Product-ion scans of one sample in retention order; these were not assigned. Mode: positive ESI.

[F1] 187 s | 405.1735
129.1022 [145],
209.1110 [57],
212.1265 [47],
273.1317 [44],
323.1895 [46],
405.1737 [999]

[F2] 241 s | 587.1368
129.1015 [104],
219.0167 [65],
227.1068 [84],
271.0591 [766],
272.0675 [100],
293.0409 [252],
294.0414 [65],
309.0092 [58],
317.0836 [617],
318.0888 [44],
327.0163 [67],
345.0298 [199],
363.0400 [128],
364.0467 [54],
437.0889 [44],
455.0916 [50],
471.0676 [57],
472.0608 [47],
558.0167 [125],
587.1379 [999]

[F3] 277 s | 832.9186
136.0753 [535],
175.1159 [70],
233.0913 [217],
270.1458 [138],
277.1193 [395],
288.1542 [62],
322.1902 [73],
346.1392 [999],
347.1376 [112],
364.1477 [394],
365.1530 [64],
379.2112 [238],
380.2133 [68],
433.2079 [63],
445.2081 [514],
446.2105 [163],
463.2141 [145],
546.2568 [376],
547.2543 [136],
564.2642 [220],
565.2685 [110],
659.3387 [88],
660.3375 [80],
662.3375 [70],
816.4172 [281],
817.4304 [172],
823.9139 [144],
824.3987 [72]

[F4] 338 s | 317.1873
105.0341 [29],
131.0504 [29],
135.0433 [293],
137.0853 [30],
143.0480 [73],
149.0227 [32],
149.0583 [58],
150.0594 [32],
171.0446 [103],
173.0586 [74],
201.0543 [999],
202.0603 [142],
205.0502 [51],
272.1269 [601],
273.1314 [115],
300.0613 [41],
315.0863 [91]

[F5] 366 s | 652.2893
80.9478 [30],
186.0684 [57],
188.0614 [34],
193.0873 [146],
194.0899 [59],
201.0509 [28],
205.0873 [37],
286.1457 [119],
308.1268 [432],
309.1293 [84],
330.0947 [39],
332.1130 [29],
348.1142 [82],
358.1013 [40],
360.1093 [54],
365.1062 [48],
365.1349 [48],
366.0906 [35],
367.1509 [688],
368.1566 [202],
369.1618 [29],
369.1906 [33],
370.0967 [551],
371.1009 [76],
388.1061 [999],
389.1111 [214],
406.1228 [42],
507.2139 [37]

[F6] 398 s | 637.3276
98.0616 [26],
112.0762 [224],
131.0483 [41],
161.0599 [123],
164.1082 [39],
165.1151 [227],
169.0643 [63],
188.0918 [21],
197.0575 [28],
199.0778 [47],
227.0706 [466],
228.0733 [61],
312.1604 [793],
313.1629 [137],
314.1655 [22],
326.1753 [999],
327.1786 [222],
328.1821 [26],
337.2755 [49],
361.2722 [30],
411.1807 [21]

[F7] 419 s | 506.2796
81.0723 [60],
95.0845 [60],
109.1004 [31],
137.1338 [37],
193.0849 [317],
194.0921 [46],
306.2743 [51],
363.2846 [31],
365.2687 [999],
366.2721 [268],
367.2780 [55]

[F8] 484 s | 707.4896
133.0867 [28],
184.0727 [26],
707.4924 [999]

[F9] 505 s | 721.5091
184.0742 [623],
721.5084 [999]

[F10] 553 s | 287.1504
86.0964 [50],
115.0556 [263],
117.0692 [46],
135.0436 [441],
143.0476 [236],
151.0974 [57],
159.0460 [74],
171.0443 [252],
172.0519 [47],
173.0594 [65],
201.0541 [999],
202.0572 [195]

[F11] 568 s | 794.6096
86.0985 [40],
146.9833 [59],
184.0734 [999],
185.0745 [83],
186.0800 [33],
589.5496 [56],
605.5544 [93],
606.5533 [232],
611.5455 [58],
612.5443 [29],
735.5296 [278],
736.5357 [112],
737.5317 [40],
791.6139 [31],
794.5998 [245]

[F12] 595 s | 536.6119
203.0537 [142],
282.2791 [57],
284.3294 [44],
536.6125 [999]

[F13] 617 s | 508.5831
507.3284 [49],
508.5810 [999]

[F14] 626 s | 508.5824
203.0508 [57],
508.5821 [999]

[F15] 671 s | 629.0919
409.2632 [54],
621.4117 [52],
629.0953 [999]

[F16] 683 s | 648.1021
389.2392 [59],
467.3102 [61],
563.3768 [58],
648.1061 [999]

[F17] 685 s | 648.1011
647.4205 [221],
647.4911 [41],
647.7673 [220],
648.1067 [999],
648.4399 [978]

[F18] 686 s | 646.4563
496.3291 [999]

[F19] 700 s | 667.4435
351.8167 [90],
423.7816 [38],
667.4490 [999]

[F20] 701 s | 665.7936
389.2620 [487],
417.2437 [677],
429.2833 [702],
651.4340 [999],
651.7668 [658],
652.0955 [594]

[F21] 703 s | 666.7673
666.7725 [967],
667.1038 [999]

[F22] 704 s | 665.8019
447.2908 [957],
663.4633 [999]

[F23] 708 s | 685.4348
685.4357 [999]

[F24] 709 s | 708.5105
439.2043 [67],
440.2060 [38],
495.2651 [593],
496.2684 [220],
497.2689 [38],
551.3286 [949],
552.3309 [330],
553.3363 [72],
607.3906 [999],
608.3941 [406],
609.3985 [98],
663.4590 [892],
664.4600 [371],
665.4617 [104],
708.5151 [41]

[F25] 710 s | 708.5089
439.2039 [95],
495.2676 [628],
496.2668 [223],
551.3284 [999],
552.3304 [335],
553.3476 [56],
607.3900 [765],
608.3967 [329],
609.4051 [64],
663.4540 [534],
664.4599 [327],
665.4618 [93],
705.7965 [62],
708.5109 [44]

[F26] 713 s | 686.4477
423.2600 [42],
452.2852 [42],
475.2939 [32],
683.4296 [36],
686.4485 [999]

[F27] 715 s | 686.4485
87.0447 [35],
423.2650 [35],
452.2850 [49],
533.3282 [49],
670.7805 [64],
671.1207 [61],
686.4467 [999]

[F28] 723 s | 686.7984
117.0908 [65],
683.4232 [80],
686.8018 [999]

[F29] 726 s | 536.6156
281.2952 [65],
282.2770 [256],
536.6140 [999]

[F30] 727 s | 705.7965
452.3090 [56],
475.2890 [50],
607.3989 [53],
641.4725 [53],
641.5161 [96],
649.4174 [52],
686.8023 [51],
690.8118 [51],
705.7985 [999]

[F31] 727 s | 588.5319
587.5441 [124],
588.5331 [999]

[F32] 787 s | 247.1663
107.0581 [71],
124.0870 [999],
125.0905 [112],
148.0861 [307],
165.1086 [49]

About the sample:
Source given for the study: food metagenome
Instrument: maXis
Run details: setting: solid material, frozen; method: C18 reverse phase UHPLC, ESI positive, Bruker maXis impact HD; extract: ethanol-water (19:1); food category: food_source_complex; material: Turkey_or_chicken_sausage
Data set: GFOP - Food - Beverage - Data set 1
